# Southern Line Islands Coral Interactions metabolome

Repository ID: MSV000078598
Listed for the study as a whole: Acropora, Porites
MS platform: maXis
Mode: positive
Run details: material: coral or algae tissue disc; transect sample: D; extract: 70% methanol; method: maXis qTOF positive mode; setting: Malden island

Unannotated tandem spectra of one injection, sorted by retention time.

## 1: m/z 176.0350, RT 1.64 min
MZ	rel_int [%]
88.9945	32.0
120.9681	38.8
122.9631	50.5
133.9901	46.6
136.9484	50.5
138.9721	100.0
140.9824	35.9
141.9762	52.4
146.9907	48.6
148.9641	56.3
150.9726	98.1
153.0980	44.7
156.9800	69.9
158.9855	34.9

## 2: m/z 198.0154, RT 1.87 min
MZ	rel_int [%]
92.9142	25.6
120.9663	28.2
123.9776	24.4
128.0305	23.1
138.9073	34.0
138.9677	100.0
140.9723	22.4
150.9775	26.9
153.9883	40.4
154.0106	25.0
156.9846	41.7
161.9836	46.1
174.9967	54.5
177.0067	27.6

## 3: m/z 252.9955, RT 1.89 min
MZ	rel_int [%]
97.0243	43.5
119.0216	41.7
131.9702	42.6
140.0875	36.5
157.1487	46.1
164.9841	42.6
180.9696	40.0
184.0431	46.9
191.9462	42.6
201.9541	43.5
206.9202	37.4
214.9681	47.8
216.9715	54.8
234.9788	100.0

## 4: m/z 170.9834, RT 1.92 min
MZ	rel_int [%]
80.8938	11.1
109.0800	36.5
110.0008	34.1
116.9459	100.0
128.0328	26.2
134.9585	56.3
134.9780	31.7
136.9647	27.0
152.9722	28.6

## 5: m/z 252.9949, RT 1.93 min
MZ	rel_int [%]
156.9940	23.4
173.9513	35.7
175.0161	22.1
177.9247	20.8
185.9545	22.7
195.9684	35.7
196.9533	29.9
198.9524	43.5
200.9579	40.3
212.9272	28.6
214.9360	31.2
216.9672	74.0
234.9757	100.0
235.9797	46.8

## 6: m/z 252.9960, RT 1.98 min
MZ	rel_int [%]
80.8705	26.8
111.0597	26.2
147.0824	26.2
182.9511	31.0
198.9571	75.0
199.9535	29.2
203.9105	34.5
203.9389	30.3
214.0178	31.5
216.9684	48.8
217.0099	27.4
217.9736	31.5
234.9792	100.0
236.9772	27.4

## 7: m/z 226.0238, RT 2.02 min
MZ	rel_int [%]
100.9471	28.1
119.0998	27.4
119.9877	43.1
120.9672	44.4
126.9831	25.5
138.9907	37.3
146.1257	26.8
148.9641	56.9
155.0126	24.2
156.9936	100.0
166.9795	25.5
175.0003	26.1
176.9569	24.8
178.9324	24.8

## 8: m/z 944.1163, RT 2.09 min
MZ	rel_int [%]
79.8855	6.6
191.0868	41.7
531.8314	39.6
546.1703	5.5
664.8199	23.1
831.6786	24.2
836.8931	52.7
944.1209	100.0

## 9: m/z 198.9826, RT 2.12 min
MZ	rel_int [%]
66.9907	44.2
120.9697	32.7
121.9715	36.3
122.9690	42.5
129.9815	36.3
138.9701	36.3
139.9674	30.1
140.9794	43.4
153.9735	37.2
156.9805	100.0
157.9807	28.3
158.9992	33.6
174.9582	37.2
174.9961	71.7

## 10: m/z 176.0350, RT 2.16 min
MZ	rel_int [%]
61.0845	45.5
105.0496	36.6
116.9439	39.3
118.9782	33.9
120.9703	46.4
126.9674	39.3
135.1306	40.2
138.9693	100.0
148.9616	43.8
150.9701	35.7
156.9830	46.4
156.9996	35.7
157.9782	33.0
158.9836	35.7

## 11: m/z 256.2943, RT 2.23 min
MZ	rel_int [%]
127.0774	56.7
143.9610	55.6
157.9957	57.8
158.9980	58.9
191.9710	53.3
195.1696	63.3
200.9584	100.0
203.9446	53.3
206.9259	54.4
208.9552	47.8
220.9628	53.3
234.9817	67.8
235.9858	47.8
239.9159	45.6

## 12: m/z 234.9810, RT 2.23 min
MZ	rel_int [%]
105.0496	59.1
134.9595	61.3
138.9332	55.9
139.0129	55.9
152.9699	51.6
154.9569	78.5
168.9940	61.3
175.1215	48.4
180.9509	50.5
191.9380	47.3
196.9505	48.4
198.9584	87.1
216.9668	50.5
234.9825	100.0

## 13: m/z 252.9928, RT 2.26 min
MZ	rel_int [%]
111.8940	29.1
120.9687	34.3
122.9779	32.8
135.0728	32.1
146.9376	33.6
150.9873	35.8
167.9528	33.6
198.9467	50.7
208.9437	32.1
216.9684	100.0
217.9747	32.8
234.9784	97.8
236.9734	52.2
238.0881	28.4

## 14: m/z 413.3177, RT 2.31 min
MZ	rel_int [%]
133.1159	37.1
216.8927	34.0
301.1740	41.2
301.2085	37.1
306.8761	53.6
311.9569	35.1
315.8992	42.3
323.9128	33.0
332.9196	34.0
335.8532	45.4
350.9159	35.1
357.2757	43.3
368.9345	100.0
397.1534	47.4

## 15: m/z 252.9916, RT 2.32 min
MZ	rel_int [%]
117.9686	29.3
142.9454	27.2
146.9352	22.8
152.0948	25.5
175.0214	20.7
176.9357	25.5
183.9999	27.2
198.9541	88.0
200.9420	21.2
208.9494	18.5
216.9677	100.0
230.8799	21.2
234.9827	63.6
236.9822	21.2

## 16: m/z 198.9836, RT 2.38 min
MZ	rel_int [%]
105.9620	42.4
107.0078	40.9
113.9477	32.6
114.0242	34.8
122.9641	57.6
134.9687	32.6
138.9709	42.4
139.9697	33.3
140.9756	33.3
146.9642	34.1
156.9827	100.0
157.9832	31.8
158.9819	28.0
174.9966	90.9

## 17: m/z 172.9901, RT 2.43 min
MZ	rel_int [%]
47.9974	22.8
80.0635	18.5
92.9142	25.9
113.9541	17.9
116.9453	20.4
120.9709	24.7
134.9576	75.9
135.9788	25.3
136.9531	25.3
138.9689	100.0
139.9791	25.9
156.9778	20.4
157.9832	19.1
170.9842	18.5

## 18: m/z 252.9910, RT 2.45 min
MZ	rel_int [%]
122.9580	32.5
144.1139	23.7
153.9834	24.3
156.9940	24.9
183.9270	46.8
195.9963	27.8
198.9471	56.8
199.9600	49.1
200.9503	53.9
206.9631	30.2
216.9686	42.0
218.9612	26.0
234.9806	100.0
235.9644	26.6

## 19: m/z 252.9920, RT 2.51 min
MZ	rel_int [%]
116.9461	25.5
118.9434	30.4
175.0056	28.0
177.9167	28.0
180.9455	26.7
184.0080	26.1
198.9543	100.0
199.9442	28.6
200.9436	26.1
216.9668	28.0
217.9568	26.7
234.9751	45.3
248.9682	35.4
252.9917	26.7

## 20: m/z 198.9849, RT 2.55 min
MZ	rel_int [%]
96.9498	28.3
109.0343	29.1
116.9500	57.5
122.9629	43.3
122.9867	29.9
138.9688	100.0
139.9721	35.4
140.9726	33.1
152.9699	38.6
156.9813	86.6
156.9970	49.6
158.9328	34.6
174.9942	64.6
174.9980	35.4

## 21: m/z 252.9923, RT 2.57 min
MZ	rel_int [%]
165.9263	32.9
168.9439	34.2
185.0436	40.6
186.9574	35.5
198.9527	100.0
199.9620	26.4
200.9466	35.5
208.9465	25.8
216.9672	36.8
217.9639	25.8
227.9946	32.9
234.9796	78.7
235.9705	32.3
236.9775	34.2

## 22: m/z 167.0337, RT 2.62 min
MZ	rel_int [%]
97.9696	54.2
104.9925	48.9
110.0739	61.7
116.9482	100.0
117.0193	6.4
123.0993	28.7
124.0951	46.8
138.9449	38.3
156.1870	6.4

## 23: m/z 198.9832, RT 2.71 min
MZ	rel_int [%]
87.9460	66.7
96.9517	55.9
107.0975	57.0
112.9598	41.9
116.9934	47.3
122.9602	50.5
134.9596	46.2
140.9755	51.6
150.9767	52.7
154.9853	47.3
156.9813	70.9
157.9832	57.0
174.9926	100.0
176.0050	44.1

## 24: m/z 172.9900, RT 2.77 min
MZ	rel_int [%]
106.9760	39.7
111.0261	38.2
112.0330	36.6
116.9934	37.4
119.1041	32.8
130.0337	34.4
132.0182	32.8
133.9969	32.8
134.9585	68.7
138.9703	100.0
140.0262	41.2
151.9990	41.2
153.9439	34.4
156.9835	71.8

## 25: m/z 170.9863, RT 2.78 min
MZ	rel_int [%]
116.9467	57.4
116.9848	29.4
123.9111	26.5
134.9589	100.0
135.9695	36.0
141.9643	22.8
152.9719	25.0
153.9760	21.3
160.9743	11.0

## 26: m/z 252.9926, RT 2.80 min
MZ	rel_int [%]
94.0014	24.4
103.8859	29.4
117.0796	23.1
138.9787	28.1
156.9943	31.9
165.9223	26.2
180.9669	31.9
184.9921	25.0
198.9558	100.0
208.9523	25.6
216.9688	31.2
232.9927	25.0
234.9784	73.7
236.9775	30.0

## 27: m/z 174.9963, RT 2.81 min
MZ	rel_int [%]
92.9142	28.0
116.9444	25.5
120.9638	49.7
122.9628	26.1
124.9880	35.4
136.9600	28.6
138.9702	100.0
139.9673	27.3
140.9732	37.3
146.9907	29.2
156.9814	88.2
157.9797	49.7
158.9938	41.6
174.9971	26.1

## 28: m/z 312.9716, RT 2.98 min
MZ	rel_int [%]
105.0496	48.4
135.0612	30.5
217.9786	39.1
232.0063	40.6
244.1022	35.2
251.9229	35.9
255.9193	30.5
266.9479	34.4
271.2874	36.7
276.9437	44.5
277.0782	32.8
278.9433	32.0
288.9548	30.5
294.9551	100.0

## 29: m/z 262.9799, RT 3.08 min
MZ	rel_int [%]
144.0183	27.6
146.9786	28.2
158.9277	34.6
161.1486	32.7
162.9629	34.6
185.1383	24.4
199.0005	27.6
213.9566	25.6
214.9126	28.9
217.9786	28.9
221.0781	26.9
226.9562	31.4
244.9663	100.0
246.1122	30.8

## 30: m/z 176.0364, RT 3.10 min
MZ	rel_int [%]
44.9449	26.8
106.9740	32.7
116.9404	32.7
122.9680	38.6
123.9643	24.2
138.9685	100.0
139.9626	25.5
143.9968	34.0
156.9784	45.8
157.9831	29.4
159.9909	31.4
160.9314	34.0
166.9868	27.4
171.8992	27.4

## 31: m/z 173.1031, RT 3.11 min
MZ	rel_int [%]
75.0405	13.9
116.9466	24.7
120.9730	24.7
121.9646	21.1
128.9668	22.7
136.9624	13.9
138.9735	44.8
139.9697	24.2
155.0076	25.3
156.9844	100.0
157.0040	14.4

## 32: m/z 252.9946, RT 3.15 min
MZ	rel_int [%]
98.0050	21.5
134.9594	24.2
148.9640	21.5
167.9296	30.1
179.9321	21.0
182.9538	25.8
198.9507	100.0
199.9563	25.3
200.9765	29.0
216.9702	22.6
234.9791	61.8
235.0236	23.1
235.9895	22.6
236.9741	21.5

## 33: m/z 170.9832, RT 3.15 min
MZ	rel_int [%]
46.0147	29.7
116.9446	32.4
134.9601	100.0
152.9674	29.7
153.9760	44.1

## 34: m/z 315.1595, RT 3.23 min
MZ	rel_int [%]
107.0234	42.6
127.9201	49.1
136.0833	43.5
147.0921	39.8
152.1095	41.7
159.1361	40.7
183.1450	48.1
186.9573	50.9
196.1189	49.1
224.9191	50.0
276.9431	100.0
277.9369	62.9
278.9699	46.3
297.0087	41.7

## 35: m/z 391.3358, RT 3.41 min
MZ	rel_int [%]
101.9615	48.1
149.0432	100.0
151.1658	50.9
228.0456	47.2
269.0234	45.4
275.9528	43.5
302.9001	43.5
305.9318	46.3
312.9344	45.4
314.9128	38.9
325.2862	41.7
345.2822	41.7
363.2333	47.2
388.2548	40.7

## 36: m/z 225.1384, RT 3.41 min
MZ	rel_int [%]
80.9565	42.3
98.0149	43.3
101.9624	48.5
104.9741	88.7
119.0628	48.5
120.9675	41.2
137.9799	45.4
138.9815	52.6
140.9841	100.0
166.9817	54.6
175.0082	99.0
205.9221	46.4
206.9258	54.6
212.9504	45.4

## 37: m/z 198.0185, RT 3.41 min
MZ	rel_int [%]
107.0131	47.1
116.9851	37.8
120.9700	66.4
123.0971	42.0
135.0820	39.5
138.9702	76.5
139.9799	47.1
140.9818	40.3
149.0761	38.6
156.9877	100.0
160.0060	39.5
174.9946	53.8
175.0105	42.0
193.0121	42.8

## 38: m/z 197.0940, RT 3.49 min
MZ	rel_int [%]
116.9917	36.7
118.9738	33.6
126.1076	32.0
128.9646	34.4
136.9367	32.0
138.9713	100.0
140.9774	37.5
155.9980	39.1
156.9872	35.2
156.9948	60.2
157.9856	36.7
158.9939	32.8
174.9971	56.2
177.0045	39.8

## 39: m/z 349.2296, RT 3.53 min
MZ	rel_int [%]
117.0827	13.1
131.0799	12.8
135.0219	12.8
164.9431	11.9
166.9894	12.3
231.0129	12.3
231.0613	13.1
258.9404	11.6
264.9289	11.4
270.9367	15.3
286.9754	15.8
289.2052	11.6
335.1167	11.6
349.2291	100.0

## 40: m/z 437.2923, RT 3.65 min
MZ	rel_int [%]
111.0407	15.9
124.0241	26.8
212.0480	13.8
222.9733	19.9
224.0982	18.3
281.1550	18.7
287.1609	16.3
300.0764	17.5
306.9527	16.3
319.3827	22.8
339.9143	16.3
345.3783	16.7
356.9596	17.1
437.2938	100.0

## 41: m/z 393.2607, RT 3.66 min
MZ	rel_int [%]
129.0821	52.0
136.0902	53.0
140.1605	45.0
149.0451	80.0
150.0495	100.0
167.0486	43.0
199.0594	58.0
245.9435	46.0
287.2790	64.0
297.9390	44.0
309.8505	45.0
311.0464	49.0
323.2968	48.0
350.9008	45.0

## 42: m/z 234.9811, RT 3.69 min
MZ	rel_int [%]
94.9940	49.1
113.0359	43.2
122.9853	33.9
132.0113	39.8
138.9881	42.4
143.8583	41.5
152.9699	39.8
154.9531	41.5
170.9454	33.9
191.0482	38.1
198.9562	100.0
202.9821	34.7
216.9674	38.1
226.0062	38.1

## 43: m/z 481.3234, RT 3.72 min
MZ	rel_int [%]
156.1795	17.2
185.1518	14.0
197.1488	16.8
214.1167	12.4
223.1933	17.6
279.1628	19.2
281.0750	11.2
300.9459	11.6
356.9972	12.8
413.8828	11.6
417.6898	12.0
434.9002	20.4
478.3615	16.4
481.3251	100.0

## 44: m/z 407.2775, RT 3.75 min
MZ	rel_int [%]
121.1153	17.3
167.1232	20.3
236.0591	23.4
242.9498	17.7
286.8945	23.9
293.1314	17.7
301.2084	18.1
305.2046	18.1
351.0836	20.3
380.1786	19.0
385.2407	18.1
388.1567	18.1
405.2865	16.8
407.2812	100.0

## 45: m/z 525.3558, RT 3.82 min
MZ	rel_int [%]
210.1508	10.3
229.1470	8.6
289.1036	10.3
301.2084	8.9
309.0627	10.5
363.4116	10.5
374.8880	8.6
402.9657	8.6
424.3182	10.3
449.1320	10.0
510.3184	9.1
512.0464	9.3
523.3731	8.9
525.3528	100.0

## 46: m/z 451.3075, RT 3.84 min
MZ	rel_int [%]
228.1328	27.3
230.1273	29.9
242.9653	29.2
247.1718	32.5
249.1755	29.9
282.9334	31.8
289.8690	27.3
347.4084	33.8
367.0024	32.5
396.9272	30.5
419.2452	27.9
449.2463	31.8
449.2947	27.9
451.3142	100.0

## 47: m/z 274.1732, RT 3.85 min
MZ	rel_int [%]
116.9439	33.1
123.0926	30.7
141.0030	33.9
171.9442	42.5
173.9565	33.9
176.9913	27.6
185.9272	38.6
187.1533	44.1
198.9541	58.3
216.9714	35.4
217.0098	37.8
234.9814	100.0
236.9223	26.0
255.1969	26.0

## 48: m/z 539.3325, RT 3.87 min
MZ	rel_int [%]
164.9431	81.5
180.1057	77.8
205.1060	100.0
248.2213	90.7
297.0052	72.2
314.8916	85.2
343.2435	87.1
371.1398	100.0
396.0394	98.1
398.0423	79.6
407.8391	74.1
414.4053	83.3
429.9003	74.1
442.6719	83.3

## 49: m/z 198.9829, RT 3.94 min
MZ	rel_int [%]
105.0822	24.5
107.0007	20.8
116.9912	21.4
117.9534	20.8
120.9621	27.7
122.9624	59.1
136.0647	24.5
136.9577	22.0
138.9720	66.0
147.0900	27.1
156.9843	49.7
158.9872	57.9
174.9989	100.0
193.9645	22.0

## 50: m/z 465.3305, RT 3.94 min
MZ	rel_int [%]
109.1132	66.2
157.1212	70.4
212.1494	60.6
237.1644	83.1
253.0963	66.2
275.1730	63.4
275.2126	63.4
296.1825	59.2
345.0492	71.9
380.8969	67.6
402.0033	60.6
424.0271	77.5
463.2974	60.6
465.3260	100.0

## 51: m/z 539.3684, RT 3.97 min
MZ	rel_int [%]
282.9434	37.4
293.8850	52.5
368.9267	37.4
380.4348	53.5
390.3952	41.4
398.8846	54.5
423.1013	53.5
428.9104	50.5
443.0489	51.5
451.5464	43.4
455.5412	46.5
460.8884	41.4
537.3265	54.5
539.3740	100.0

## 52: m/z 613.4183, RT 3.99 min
MZ	rel_int [%]
48.0691	19.6
107.9810	24.1
260.7885	20.6
302.8584	19.6
348.1953	21.1
377.9194	19.6
421.9108	29.6
431.9497	21.6
478.3180	28.1
490.3642	33.2
517.0853	27.6
524.8677	27.6
611.4378	21.6
613.4179	100.0

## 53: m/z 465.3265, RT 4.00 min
MZ	rel_int [%]
119.0889	77.0
123.1337	90.2
185.1437	72.1
230.1333	80.3
267.1137	83.6
289.3575	83.6
294.9335	72.1
300.6939	68.8
316.8833	72.1
337.9172	91.8
367.2655	67.2
426.8888	73.8
458.7927	73.8
463.3059	100.0

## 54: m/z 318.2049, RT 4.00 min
MZ	rel_int [%]
101.0331	38.6
122.0767	42.4
178.1440	34.1
180.9659	44.7
194.9165	42.4
205.1593	100.0
209.1285	33.3
217.1858	33.3
235.1822	34.8
240.0114	32.6
257.1785	34.8
271.9861	43.9
298.2105	87.1
316.2310	64.4

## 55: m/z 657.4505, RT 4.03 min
MZ	rel_int [%]
417.0432	18.0
436.4166	19.0
450.8252	26.5
484.8657	22.0
498.7212	21.0
499.0724	22.5
515.9454	18.5
527.3468	29.0
534.3220	15.5
542.8306	14.0
594.9006	12.0
622.1946	16.5
648.7413	15.0
657.4529	100.0

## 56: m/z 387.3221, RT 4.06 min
MZ	rel_int [%]
109.9604	13.1
124.0919	13.1
125.1126	12.2
175.1715	12.8
178.1409	19.5
205.1563	100.0
205.8078	14.2
207.1635	14.0
275.1631	15.1
282.9267	23.5
286.9586	15.1
291.9637	14.0
304.8848	14.0
327.2024	12.5

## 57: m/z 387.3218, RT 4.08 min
MZ	rel_int [%]
149.0466	5.4
169.1130	5.4
178.1426	30.5
196.8387	5.6
198.1702	6.5
205.1571	100.0
205.1943	8.3
206.1597	19.4
207.1607	5.6
218.1461	5.8
230.9887	7.1
247.9830	6.2
290.1469	6.0
333.1628	5.8

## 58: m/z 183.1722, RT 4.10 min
MZ	rel_int [%]
97.9706	39.6
98.0031	50.5
100.9510	43.6
103.9184	41.6
106.9740	100.0
116.9891	45.6
120.9708	49.5
124.9908	50.5
126.9808	59.4
133.9969	46.5
134.9571	70.3
138.9792	50.5
156.9815	50.5
180.0389	43.6

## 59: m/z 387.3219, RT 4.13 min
MZ	rel_int [%]
81.8796	3.1
167.9502	2.9
176.0023	3.3
178.1416	27.7
179.1436	4.4
182.0932	3.3
190.0884	3.4
196.1543	6.5
205.0966	2.9
205.1567	100.0
206.1596	11.9
207.0003	2.9
223.1683	4.5
302.9381	3.1

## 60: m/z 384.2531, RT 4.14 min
MZ	rel_int [%]
102.0821	5.9
144.0977	8.1
156.1561	8.8
177.1122	7.1
178.1459	11.6
183.1698	28.2
189.0971	7.0
205.1567	100.0
206.1602	8.2
242.0602	6.9
252.9411	6.0
330.4074	6.3
360.2917	6.2
384.2543	19.6

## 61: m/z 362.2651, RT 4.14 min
MZ	rel_int [%]
102.0781	46.6
132.1188	42.0
133.0998	42.0
205.1553	100.0
233.1506	38.2
240.1255	32.8
244.2048	32.8
278.8635	34.4
286.9586	35.1
289.9402	32.1
291.0257	32.8
292.9338	32.1
303.2742	75.6
360.2516	45.0

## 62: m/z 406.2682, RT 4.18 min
MZ	rel_int [%]
178.1424	11.8
207.1435	10.8
296.8989	15.2
323.3075	16.4
341.2808	10.4
344.2510	14.2
346.9337	10.1
353.4221	12.0
357.9643	14.7
371.1666	10.1
383.2508	12.0
403.2534	10.4
404.2573	12.0
406.2671	100.0

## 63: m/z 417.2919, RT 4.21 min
MZ	rel_int [%]
131.0844	34.4
133.1000	100.0
166.1134	47.7
201.1514	39.8
311.2535	47.7
314.0197	41.4
332.7088	42.2
343.8227	33.6
344.9160	38.3
348.9014	36.7
350.1070	36.7
357.2755	32.8
369.6534	36.7
385.9207	37.5

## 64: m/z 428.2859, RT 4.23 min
MZ	rel_int [%]
121.0387	17.3
133.1010	21.0
140.1605	18.1
214.0351	18.5
214.1691	19.8
256.1453	23.8
272.9158	19.0
287.1271	23.0
329.9155	21.8
363.2636	17.3
377.9232	19.0
381.4293	20.6
386.1788	26.2
428.2847	100.0

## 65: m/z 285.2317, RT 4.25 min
MZ	rel_int [%]
64.0537	32.7
144.9801	35.3
171.1217	35.9
184.1321	52.9
185.1436	57.5
196.9699	31.4
198.1534	44.4
209.0817	28.1
212.1700	48.4
213.1682	28.8
240.2116	55.6
241.1010	30.1
262.2402	34.0
285.2336	100.0

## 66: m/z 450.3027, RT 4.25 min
MZ	rel_int [%]
105.0822	29.9
191.1252	27.9
209.0730	35.4
253.1406	29.9
265.1686	26.5
295.2754	29.9
313.8963	27.9
331.2110	28.6
346.9188	37.4
351.9007	29.2
404.8950	32.0
405.8195	27.2
413.0773	27.9
450.3053	100.0

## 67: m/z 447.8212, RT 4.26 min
MZ	rel_int [%]
118.1007	72.3
144.0899	69.2
166.1109	100.0
197.1320	89.2
230.1243	72.3
256.7605	67.7
351.1394	78.5
351.2327	72.3
354.0023	80.0
373.0019	76.9
377.4319	78.5
394.9666	87.7
397.9032	90.8
431.1144	76.9

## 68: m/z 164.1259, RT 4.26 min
MZ	rel_int [%]
100.9630	41.5
106.0741	40.7
107.0866	100.0
115.0662	28.8
120.0967	45.8
121.0562	57.6

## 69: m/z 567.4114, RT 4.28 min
MZ	rel_int [%]
102.0781	20.0
150.9089	26.2
182.8164	21.4
199.0482	19.5
258.1594	18.6
350.8970	19.0
405.3105	22.4
407.3407	19.0
430.8954	23.3
455.9066	20.5
459.0357	20.5
565.3855	20.9
565.4228	20.0
567.4074	100.0

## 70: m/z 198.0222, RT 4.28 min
MZ	rel_int [%]
114.9677	94.8
120.9674	38.3
121.0080	44.3
126.9539	37.4
133.0470	40.9
136.9973	38.3
137.9939	42.6
138.9749	72.2
139.9649	40.0
140.9770	41.7
151.0214	40.0
156.9826	100.0
158.9829	39.1
174.9989	46.1

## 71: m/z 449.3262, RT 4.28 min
MZ	rel_int [%]
205.1515	37.6
239.0471	32.6
268.9156	25.5
329.8757	33.3
332.9739	28.4
334.9964	30.5
356.9745	29.8
362.3006	36.2
366.9566	32.6
379.9031	29.8
380.9707	28.4
387.4041	26.2
396.8874	27.7
449.3307	100.0

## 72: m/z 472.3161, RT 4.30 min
MZ	rel_int [%]
244.1799	37.8
245.2198	41.2
299.9315	38.7
304.2039	36.1
335.1530	35.3
349.9171	34.5
368.9190	45.4
400.8906	45.4
418.7277	36.1
423.4453	42.9
449.7987	35.3
451.2816	37.8
469.8755	37.0
472.3161	100.0

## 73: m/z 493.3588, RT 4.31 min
MZ	rel_int [%]
98.9314	28.8
116.0887	41.6
129.1092	30.4
133.0837	41.6
143.1358	35.2
167.1283	38.4
218.1578	36.0
332.9557	31.2
341.8289	32.8
384.4714	35.2
391.4420	34.4
393.8874	32.8
472.1434	31.2
493.3574	100.0

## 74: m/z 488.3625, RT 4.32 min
MZ	rel_int [%]
133.1021	31.2
191.0592	25.6
224.9362	22.6
284.1299	24.1
346.2074	25.1
356.9031	30.7
365.1324	19.1
411.8969	20.6
427.9504	21.1
431.7222	22.1
434.3155	20.1
446.8612	22.1
471.3503	25.6
488.3623	100.0

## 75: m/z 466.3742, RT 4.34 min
MZ	rel_int [%]
158.0984	34.7
175.1741	38.0
176.1274	39.3
209.1528	48.0
228.2150	36.0
230.9644	34.0
295.2799	43.3
337.2955	100.0
369.8486	38.0
400.9743	33.3
412.3430	72.7
413.3358	50.0
423.3060	34.0
463.2915	38.0

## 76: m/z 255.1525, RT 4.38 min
MZ	rel_int [%]
105.0843	35.2
124.9502	32.0
151.1266	36.0
158.9478	55.2
175.0134	61.6
198.9576	100.0
200.9538	32.8
214.2157	31.2
216.9600	32.0
217.9638	32.0
230.9402	36.8
232.9747	39.2
232.9953	40.0
240.9960	32.8

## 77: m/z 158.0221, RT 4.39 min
MZ	rel_int [%]
97.9715	33.6
103.0659	35.4
106.9760	40.9
115.9806	74.6
116.9447	64.6
119.9789	34.5
120.0880	51.8
120.9664	28.2
133.9954	100.0
134.9536	31.8
140.9746	22.7

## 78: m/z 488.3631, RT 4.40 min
MZ	rel_int [%]
133.0998	41.0
219.8545	36.7
257.1753	40.2
263.1306	40.2
318.0855	39.3
332.9303	35.9
383.1455	41.9
385.2797	41.0
413.3081	38.5
416.8400	41.9
428.9185	42.7
430.9202	38.5
470.3387	59.8
488.3558	100.0

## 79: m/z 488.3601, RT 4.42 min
MZ	rel_int [%]
117.1204	22.3
202.1265	25.3
230.1665	24.7
343.9113	30.1
350.9380	24.1
371.9109	24.1
373.2249	24.1
378.8834	25.3
402.8578	23.5
413.3170	31.9
456.9144	23.5
470.3609	25.9
486.8091	31.3
488.3613	100.0

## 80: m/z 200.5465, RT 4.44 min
MZ	rel_int [%]
66.9809	71.7
123.0984	60.9
123.1324	83.7
139.9673	56.5
140.9830	65.2
141.9523	62.0
144.9705	52.2
151.1339	51.1
157.9756	52.2
158.9907	79.3
167.9888	62.0
171.1452	100.0
175.9936	62.0
176.9987	70.7

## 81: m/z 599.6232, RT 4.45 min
MZ	rel_int [%]
141.1632	14.2
179.0654	13.2
231.0491	14.5
397.8436	12.9
405.3465	17.7
425.4382	14.2
435.9010	15.1
444.0297	16.4
448.2002	13.2
470.9806	16.4
505.0754	16.1
528.4534	15.1
533.9861	14.8
599.6273	100.0

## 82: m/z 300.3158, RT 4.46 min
MZ	rel_int [%]
123.1390	7.8
127.0548	7.8
140.1612	100.0
141.1642	21.6
151.1339	9.8
158.1407	7.9
209.1792	8.4
217.0421	10.2
235.2003	11.0
263.7659	24.9
264.2645	9.3
275.2320	8.2
276.2636	8.3
278.9598	7.8

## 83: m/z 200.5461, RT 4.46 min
MZ	rel_int [%]
96.9752	41.7
116.9885	100.0
119.9811	33.1
123.1301	37.4
125.0174	32.4
134.0871	37.4
140.9845	35.3
157.0413	31.7
158.9881	30.9
171.1434	41.7
176.1105	31.7
176.9960	59.0
180.9722	30.9
184.9880	36.0

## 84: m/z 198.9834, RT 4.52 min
MZ	rel_int [%]
116.9998	31.8
120.9678	24.0
131.0616	25.0
134.0867	25.0
136.9460	24.0
138.9664	59.4
140.9767	34.9
156.9840	47.9
158.9879	38.5
163.0568	25.5
174.9969	100.0
176.0022	21.9
176.9965	23.4
178.0042	24.5

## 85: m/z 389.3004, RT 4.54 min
MZ	rel_int [%]
120.0967	3.9
149.0417	14.9
187.1124	4.6
201.0526	3.8
236.8947	4.7
241.0115	4.1
286.1902	4.6
294.1375	5.2
297.3620	4.6
316.9222	4.0
337.9355	4.1
341.2697	4.1
368.1281	3.9
389.3005	100.0

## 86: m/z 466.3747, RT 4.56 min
MZ	rel_int [%]
125.0904	18.8
198.1309	23.5
209.1562	31.0
211.1727	20.8
213.1979	26.3
230.1967	23.1
301.2291	22.0
313.0786	22.4
319.2810	56.5
321.2849	20.8
333.8607	22.7
337.2966	100.0
376.9062	19.6
412.3332	31.4

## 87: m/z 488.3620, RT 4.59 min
MZ	rel_int [%]
135.0678	14.8
255.1538	57.6
256.1516	14.8
261.0006	17.0
277.1443	14.4
318.8918	14.4
335.1676	15.5
374.4101	18.6
413.3155	17.8
414.1176	16.7
426.1158	17.0
428.8979	14.8
445.2385	15.9
488.3587	100.0

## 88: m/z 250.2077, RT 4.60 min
MZ	rel_int [%]
96.9380	33.3
110.9883	29.7
121.0781	44.1
123.0264	32.4
126.0360	31.5
178.9376	41.4
179.0388	30.6
186.1634	40.6
194.9887	38.7
196.0826	45.9
198.9564	29.7
202.9452	34.2
234.9878	100.0
240.9589	39.6

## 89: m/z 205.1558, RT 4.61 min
MZ	rel_int [%]
120.9680	100.0
122.9800	34.6
128.9803	41.6
130.9887	29.7
132.1001	44.6
134.9548	51.5
138.9808	62.4
143.9585	6.9
158.9352	37.6
161.9581	48.5
175.0111	50.5
176.0022	13.9
180.9963	37.6
184.9920	43.6

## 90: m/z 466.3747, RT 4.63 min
MZ	rel_int [%]
133.1181	27.6
158.1037	32.0
189.1541	21.5
213.1927	53.1
225.1930	30.9
227.1693	49.5
252.1908	36.0
319.2833	40.0
337.2952	100.0
338.2943	24.7
412.3413	60.7
413.3433	40.4
414.3491	31.3
425.1180	32.7

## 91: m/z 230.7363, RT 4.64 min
MZ	rel_int [%]
109.1132	36.7
115.9215	30.8
121.0846	31.7
135.0797	45.0
140.1204	31.7
150.9113	44.2
150.9285	34.2
165.0428	33.3
168.9913	30.0
171.1405	33.3
188.0693	37.5
188.0884	40.8
209.1749	100.0
213.0374	41.7
